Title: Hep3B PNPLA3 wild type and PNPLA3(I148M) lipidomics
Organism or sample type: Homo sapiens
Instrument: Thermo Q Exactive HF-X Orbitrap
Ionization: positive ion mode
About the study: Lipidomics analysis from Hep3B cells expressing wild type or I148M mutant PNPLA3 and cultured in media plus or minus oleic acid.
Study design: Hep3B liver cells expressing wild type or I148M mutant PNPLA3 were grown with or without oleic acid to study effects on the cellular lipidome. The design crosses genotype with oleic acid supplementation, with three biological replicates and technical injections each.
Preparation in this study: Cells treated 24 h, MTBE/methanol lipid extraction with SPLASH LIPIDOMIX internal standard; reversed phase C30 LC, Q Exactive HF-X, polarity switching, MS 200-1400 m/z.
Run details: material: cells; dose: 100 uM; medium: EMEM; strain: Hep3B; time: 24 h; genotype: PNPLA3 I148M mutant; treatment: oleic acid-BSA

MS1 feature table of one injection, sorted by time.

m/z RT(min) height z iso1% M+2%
722.5686 10.53 7.4e5 - - -
1567.1152 10.55 5.8e6 1 98 62
603.5343 10.55 4.7e6 1 41 13
750.5650 10.55 2.8e6 1 50 -
1550.0896 10.55 1.7e6 1 84 64
265.2522 10.55 1.5e6 - - -
1519.0939 10.55 1.3e6 1 138 -
1574.0740 10.55 1.0e6 - - -
814.5001 10.55 6.7e5 - - -
337.4692 10.57 1.1e6 - - -
1506.0813 10.57 7.4e5 - - -
302.7936 10.57 6.7e5 - - -
786.5279 10.59 5.7e6 1 55 -
613.5190 10.59 4.4e6 1 45 -
1500.0956 10.59 2.9e6 1 107 56
703.4595 10.59 2.3e6 - - -
686.5696 10.59 2.0e6 - - -
748.5106 10.59 1.9e6 - - -
873.5492 10.59 1.5e6 - - -
599.5027 10.59 8.3e5 - - -
752.5206 10.60 8.3e6 1 58 -
890.5747 10.60 5.0e6 1 49 -
1485.1347 10.60 1.3e6 1 79 -
741.5271 10.62 6.1e6 1 26 14
703.6672 10.62 3.4e6 - - -
703.2323 10.62 2.8e6 2 70 -
747.6086 10.63 7.1e5 - - -
698.1516 10.65 7.0e6 - - -
709.0606 10.65 6.8e6 - - -
685.5666 10.65 3.9e6 - - -
1428.1240 10.65 3.1e6 1 101 48
710.0756 10.65 3.0e6 - - -
1065.8485 10.65 1.8e6 2 80 -
1076.8406 10.65 1.4e6 2 136 -
788.5300 10.65 1.1e6 - - -
391.7772 10.65 1.0e6 - - -
1445.1267 10.66 5.6e6 1 75 55
699.1424 10.66 3.2e6 - - -
723.0482 10.66 2.1e6 - - -
1467.1001 10.66 1.5e6 1 88 77
714.5620 10.66 1.0e6 - - -
1434.1080 10.66 1.0e6 - - -
742.5616 10.68 6.8e6 1 51 -
1459.1198 10.68 1.5e6 1 98 -
702.5067 10.68 1.3e6 - - -
569.5414 10.69 3.2e6 - - -
1509.1368 10.71 6.6e6 1 85 48
810.5286 10.71 5.2e6 1 57 -
376.3952 10.71 3.2e6 - - -
563.5044 10.71 2.4e6 1 43 -
214.3957 10.71 2.1e6 - - -
715.5092 10.71 1.1e6 - - -
723.5486 10.71 1.0e6 - - -
709.5822 10.71 1.0e6 - - -
384.3251 10.71 8.2e5 - - -
262.2524 10.71 6.1e5 - - -
667.6139 10.72 6.8e6 1 39 -
778.5354 10.72 4.6e6 1 38 -
702.6519 10.72 4.3e6 - - -
661.5282 10.72 4.0e6 1 50 -
804.5509 10.72 2.6e6 1 53 -
729.6619 10.72 2.4e6 - - -
850.6060 10.72 1.6e6 - - -
716.5544 10.72 1.0e6 - - -
774.5256 10.72 8.9e5 - - -
594.4859 10.72 8.5e5 - - -
665.6555 10.74 5.9e6 1 52 -
776.5826 10.74 3.6e6 1 56 -
558.4849 10.74 3.4e6 - - -
813.3050 10.74 2.7e6 - - -
1562.1138 10.74 1.9e6 - - -
745.6554 10.74 1.9e6 - - -
908.6163 10.74 1.6e6 - - -
800.9075 10.74 1.4e6 - - -
1588.1270 10.74 1.2e6 1 83 -
1612.1308 10.75 6.6e6 1 91 60
799.9179 10.75 2.6e6 - - -
844.5258 10.75 2.4e6 - - -
814.3217 10.75 1.3e6 - - -
274.2736 10.75 1.3e6 - - -
699.6044 10.75 8.9e5 - - -
201.8895 10.75 7.8e5 - - -
806.1488 10.75 7.7e5 - - -
1409.1030 10.77 4.1e6 1 77 47
1462.0843 10.77 1.2e6 - - -
821.5877 10.77 1.1e6 - - -
1638.1452 10.78 1.9e6 1 95 -
201.6435 10.78 8.8e5 - - -
798.5291 10.80 2.8e6 - - -
1445.1805 10.80 1.3e6 - - -
1450.0877 10.80 1.1e6 - - -
365.3046 10.80 1.0e6 - - -
201.6386 10.80 1.0e6 - - -
678.5078 10.80 7.1e5 - - -
723.6000 10.81 1.6e6 - - -
870.5413 10.81 1.5e6 - - -
737.6395 10.83 7.1e6 - - -
760.6282 10.83 6.6e6 1 44 -
707.5993 10.83 5.7e6 1 41 -
744.4961 10.83 4.8e6 1 52 24
858.5990 10.83 2.3e6 1 47 -
818.5903 10.83 2.2e6 - - -
706.1888 10.84 2.0e6 - - -
712.5455 10.84 1.8e6 - - -
589.5180 10.84 9.2e5 - - -
722.5526 10.85 7.1e6 1 43 -
208.1472 10.85 6.8e5 - - -
713.0719 10.87 1.9e6 - - -
702.0738 10.87 1.8e6 - - -
706.8741 10.87 1.6e6 - - -
839.6479 10.87 1.1e6 - - -
208.1425 10.87 7.4e5 - - -
1538.1150 10.89 8.1e6 1 106 50
712.0551 10.89 4.4e6 - - -
701.0834 10.89 4.3e6 - - -
751.5719 10.89 2.0e6 - - -
856.5723 10.89 1.9e6 - - -
1488.0973 10.89 1.8e6 - - -
825.6109 10.89 1.2e6 - - -
1564.1312 10.90 5.2e6 1 93 -
1596.1003 10.90 3.3e6 1 97 71
786.5016 10.91 4.6e6 1 45 -
1570.0807 10.91 1.3e6 1 142 -
520.5090 10.93 5.6e6 1 25 -
824.5420 10.93 1.2e6 - - -
1436.1258 10.93 1.2e6 - - -
770.5074 10.94 2.7e6 - - -
820.5858 10.94 2.2e6 - - -
930.6018 10.97 2.0e6 - - -
1546.0776 10.97 1.5e6 - - -
653.5456 10.97 1.2e6 - - -
526.4309 10.97 1.1e6 - - -
664.4919 10.99 3.8e6 1 40 -
1544.0683 10.99 1.5e6 - - -
627.5340 11.00 2.6e6 - - -
812.5173 11.02 5.1e6 1 57 -
1918.3540 11.02 2.0e6 - - -
733.9175 11.02 1.4e6 - - -
904.5898 11.03 3.5e6 - - -
882.6128 11.03 3.2e6 - - -
722.5108 11.05 2.0e6 - - -
1572.0988 11.06 7.3e6 1 94 49
651.5346 11.06 6.9e6 1 44 -
214.3919 11.06 4.4e6 - - -
1468.1061 11.08 2.2e6 - - -
805.5539 11.09 2.5e6 - - -
1488.0936 11.09 2.4e6 1 82 -
1486.0819 11.09 1.9e6 - - -
796.5834 11.09 1.8e6 - - -
1565.1334 11.10 3.9e6 - - -
884.6140 11.10 2.1e6 - - -
738.3838 11.12 7.6e6 - - -
732.6751 11.12 3.8e6 1 52 -
739.3977 11.12 3.5e6 - - -
1423.0567 11.12 3.5e6 1 47 -
789.0098 11.12 1.9e6 - - -
776.2085 11.12 1.8e6 - - -
804.5494 11.13 3.8e6 - - -
752.5239 11.13 3.0e6 1 66 -
1494.1228 11.13 1.9e6 - - -
786.5796 11.15 2.5e6 - - -
854.5748 11.16 4.8e6 1 45 -
1422.0526 11.16 3.6e6 - - -
748.5250 11.16 2.0e6 - - -
726.7914 11.18 7.3e6 - - -
727.7832 11.18 3.3e6 - - -
732.4318 11.18 3.2e6 - - -
302.7919 11.18 2.0e6 - - -
1569.0891 11.18 1.7e6 - - -
549.4868 11.19 4.1e6 1 48 -
1590.1468 11.19 3.3e6 1 78 59
765.7290 11.19 2.1e6 - - -
753.4899 11.19 1.9e6 - - -
820.5868 11.19 1.7e6 - - -
614.4830 11.19 1.2e6 - - -
1448.0681 11.21 3.4e6 1 98 59
830.5678 11.21 3.3e6 - - -
758.4430 11.21 2.0e6 - - -
758.7182 11.22 2.0e6 - - -
1502.1012 11.22 1.7e6 - - -
1595.1118 11.24 6.8e6 1 55 35
736.5110 11.24 6.1e6 1 34 -
862.5581 11.24 4.0e6 - - -
732.9204 11.24 2.2e6 - - -
843.5724 11.25 2.9e6 - - -
758.9492 11.25 2.4e6 1 63 -
1616.1603 11.25 2.3e6 - - -
1476.0914 11.25 1.8e6 - - -
202.1471 11.25 1.1e6 - - -
1473.0709 11.26 7.8e6 - - -
1621.1254 11.26 4.3e6 1 103 74
651.5351 11.26 3.7e6 1 68 -
202.1426 11.26 1.0e6 - - -
1548.0987 11.29 5.1e6 - - -
842.5685 11.29 4.9e6 - - -
1603.0771 11.29 4.5e6 1 76 -
1576.0549 11.29 2.5e6 1 116 80
1472.0681 11.31 8.6e6 - - -
1474.0789 11.31 7.3e6 1 57 -
758.6727 11.31 4.5e6 - - -
752.4964 11.31 4.3e6 - - -
1456.0356 11.31 3.9e6 1 106 46
524.5034 11.31 2.9e6 - - -
722.5603 11.31 1.5e6 - - -
734.6644 11.31 1.3e6 - - -
764.7149 11.32 4.5e6 - - -
506.4929 11.32 3.3e6 - - -
1503.0424 11.32 3.2e6 - - -
1430.0208 11.32 2.0e6 - - -
1602.0741 11.32 2.0e6 - - -
1521.0828 11.32 1.7e6 - - -
1593.1652 11.35 1.5e6 - - -
1627.0794 11.37 3.8e6 1 103 58
788.5175 11.37 2.3e6 1 52 -
551.5032 11.38 5.6e6 1 29 -
1528.0543 11.38 3.3e6 1 102 74
1574.1158 11.38 3.0e6 1 115 -
932.6160 11.38 1.9e6 - - -
1619.1086 11.38 1.8e6 1 90 -
913.5805 11.38 1.6e6 - - -
1645.1245 11.39 5.4e6 1 103 49
341.3047 11.39 2.7e6 - - -
1791.1489 11.41 5.0e6 1 96 65
909.5461 11.41 3.5e6 1 47 -
778.5374 11.41 2.9e6 - - -
1649.0866 11.41 2.0e6 1 83 -
758.3978 11.41 1.2e6 - - -
772.7761 11.44 2.9e6 - - -
760.3728 11.44 2.8e6 - - -
1672.1437 11.44 1.6e6 - - -
766.1514 11.44 1.4e6 - - -
761.3645 11.44 1.3e6 - - -
1515.0617 11.45 6.6e6 1 38 -
630.5438 11.45 3.5e6 - - -
214.3941 11.45 2.8e6 - - -
779.5400 11.45 1.8e6 - - -
802.6051 11.45 1.6e6 - - -
1483.0555 11.47 5.3e6 - - -
850.5588 11.47 1.6e6 - - -
1675.0943 11.47 1.1e6 - - -
1555.0758 11.48 4.8e6 1 53 28
771.5132 11.48 1.8e6 - - -
313.2732 11.48 1.6e6 - - -
1671.1404 11.48 1.4e6 - - -
930.6052 11.50 6.2e6 1 56 -
1558.0853 11.50 4.3e6 1 70 51
1508.0886 11.50 4.0e6 1 56 -
653.5485 11.50 3.6e6 1 43 -
913.5793 11.50 2.0e6 - - -
1481.0747 11.50 1.5e6 - - -
758.4421 11.51 1.6e6 - - -
1541.0775 11.51 1.1e6 - - -
1568.1647 11.53 5.4e6 1 108 51
784.6504 11.53 3.6e6 - - -
1537.0667 11.53 9.4e5 - - -
651.5341 11.54 4.2e6 1 56 -
1576.1304 11.54 2.4e6 1 95 48
1546.0989 11.54 1.7e6 1 83 -
1592.1616 11.54 1.1e6 - - -
1573.1174 11.54 1.1e6 - - -
791.0455 11.55 3.7e6 - - -
778.2021 11.55 3.6e6 - - -
1533.1054 11.55 2.3e6 - - -
792.0620 11.55 1.8e6 - - -
779.1908 11.55 1.8e6 - - -
1476.0907 11.55 1.7e6 - - -
1580.0858 11.55 1.5e6 1 109 57
810.5252 11.55 1.4e6 - - -
784.9959 11.55 1.2e6 2 154 -
726.7931 11.55 1.2e6 - - -
738.3818 11.55 1.0e6 - - -
1521.0872 11.55 8.8e5 - - -
770.5692 11.57 4.8e6 - - -
731.6045 11.57 2.1e6 - - -
1535.1024 11.57 1.9e6 - - -
822.5399 11.57 1.3e6 - - -
1432.0389 11.57 1.3e6 1 76 -
1449.0648 11.57 1.0e6 - - -
723.5097 11.58 4.6e6 1 48 20
1505.0591 11.58 1.8e6 - - -
738.5044 11.58 1.6e6 - - -
1458.0520 11.58 1.5e6 1 99 -
802.6059 11.58 1.1e6 - - -
1501.1017 11.60 4.5e6 - - -
816.5908 11.60 3.4e6 1 55 -
880.5893 11.60 3.4e6 1 63 -
828.6221 11.60 1.8e6 - - -
1492.0639 11.60 1.3e6 - - -
863.5630 11.60 1.0e6 - - -
1561.1357 11.60 9.3e5 - - -
847.6026 11.60 8.8e5 - - -
1539.0697 11.60 7.9e5 - - -
797.5299 11.61 2.7e6 1 43 -
1578.0693 11.61 1.4e6 1 75 -
512.4156 11.61 8.0e5 - - -
1531.0736 11.63 1.6e6 - - -
1587.0866 11.63 1.4e6 1 125 62
1596.1185 11.63 1.4e6 1 99 -
1520.0855 11.63 1.1e6 - - -
731.5399 11.63 9.2e5 - - -
1600.0800 11.63 8.8e5 - - -
1571.1053 11.63 8.0e5 - - -
1460.0543 11.63 7.0e5 - - -
790.5796 11.64 2.7e6 - - -
771.5720 11.64 2.2e6 - - -
1517.0771 11.64 2.1e6 1 127 -
1504.0507 11.64 1.7e6 - - -
282.2787 11.64 1.4e6 - - -
1624.0790 11.64 1.3e6 - - -
1527.1194 11.66 5.4e6 1 47 14
1502.1067 11.66 2.4e6 1 48 -
765.5229 11.66 2.3e6 - - -
1462.0841 11.66 1.4e6 1 85 -
1510.0799 11.66 1.2e6 - - -
820.5842 11.67 7.6e6 1 51 -
1484.0676 11.67 7.2e6 1 91 57
1554.0725 11.67 5.6e6 1 93 45
656.5236 11.67 4.3e6 1 43 -
846.6007 11.67 1.8e6 - - -
564.5346 11.67 1.4e6 - - -
829.6256 11.67 8.8e5 - - -
688.5199 11.67 6.3e5 - - -
864.5725 11.69 1.5e6 - - -
736.6580 11.69 1.3e6 - - -
729.5244 11.69 1.2e6 - - -
246.1009 11.69 7.1e5 - - -
834.5267 11.70 2.7e6 - - -
751.5345 11.70 1.0e6 - - -
760.6160 11.70 8.1e5 - - -
1495.1464 11.71 2.7e6 1 98 51
1479.1170 11.71 1.2e6 - - -
860.5393 11.71 1.0e6 - - -
699.6034 11.71 7.7e5 - - -
728.5218 11.73 2.3e6 - - -
799.5484 11.73 1.5e6 - - -
654.5536 11.73 1.2e6 - - -
726.2399 11.73 1.1e6 - - -
714.9334 11.73 8.2e5 - - -
691.5463 11.74 1.2e6 - - -
816.5743 11.76 4.4e6 1 57 -
1473.1584 11.76 2.4e6 1 85 -
600.4677 11.76 8.3e5 - - -
313.2734 11.76 7.3e5 - - -
804.5523 11.77 5.0e6 1 57 -
759.6983 11.77 3.7e6 - - -
1511.1753 11.77 3.4e6 1 100 43
791.5720 11.77 2.9e6 - - -
892.5885 11.77 1.5e6 - - -
1506.2205 11.79 7.7e6 1 78 41
1485.1593 11.79 2.0e6 1 79 -
760.7119 11.79 2.0e6 - - -
615.5337 11.79 1.5e6 - - -
754.0053 11.79 1.3e6 - - -
788.5952 11.79 1.2e6 - - -
753.2374 11.79 1.2e6 2 142 -
690.5421 11.80 2.7e6 - - -
797.6497 11.80 1.9e6 1 49 -
1567.1498 11.80 9.0e5 - - -
1467.1153 11.80 8.9e5 - - -
751.5993 11.82 1.9e6 - - -
1504.1321 11.82 1.8e6 1 93 -
750.5801 11.82 1.7e6 - - -
1478.1131 11.82 1.2e6 - - -
1592.1649 11.82 1.0e6 1 85 -
753.9758 11.82 8.3e5 - - -
753.7629 11.82 7.3e5 - - -
1499.1748 11.83 6.6e6 1 76 44
1537.1916 11.83 4.4e6 1 95 44
777.6020 11.83 2.5e6 - - -
1493.1323 11.83 1.9e6 1 49 -
856.5822 11.83 9.3e5 - - -
1530.1469 11.85 3.1e6 - - -
826.5584 11.85 2.9e6 1 52 -
214.3925 11.85 2.2e6 - - -
1561.1883 11.85 1.2e6 - - -
843.5822 11.85 8.2e5 - - -
740.6397 11.86 2.1e6 - - -
752.5729 11.86 2.0e6 - - -
520.5084 11.86 9.9e5 - - -
830.5661 11.88 2.1e6 - - -
682.5392 11.88 1.3e6 - - -
848.6149 11.88 1.1e6 - - -
1052.7088 11.89 5.2e6 1 62 -
1531.1496 11.89 2.6e6 1 53 -
1492.1283 11.89 2.1e6 - - -
861.6192 11.89 1.3e6 - - -
538.5185 11.89 1.1e6 - - -
741.6325 11.89 9.8e5 - - -
1564.2119 11.89 8.0e5 - - -
1500.0876 11.89 6.5e5 - - -
818.6047 11.90 3.2e6 - - -
796.5245 11.90 8.8e5 - - -
1069.7348 11.90 6.5e5 - - -
790.6040 11.90 6.1e5 - - -
570.5469 11.92 2.0e6 1 57 -
743.6043 11.92 1.9e6 1 61 -
710.5594 11.92 1.7e6 - - -
1557.1664 11.92 1.6e6 - - -
1489.1022 11.92 1.4e6 - - -
831.5703 11.92 1.1e6 - - -
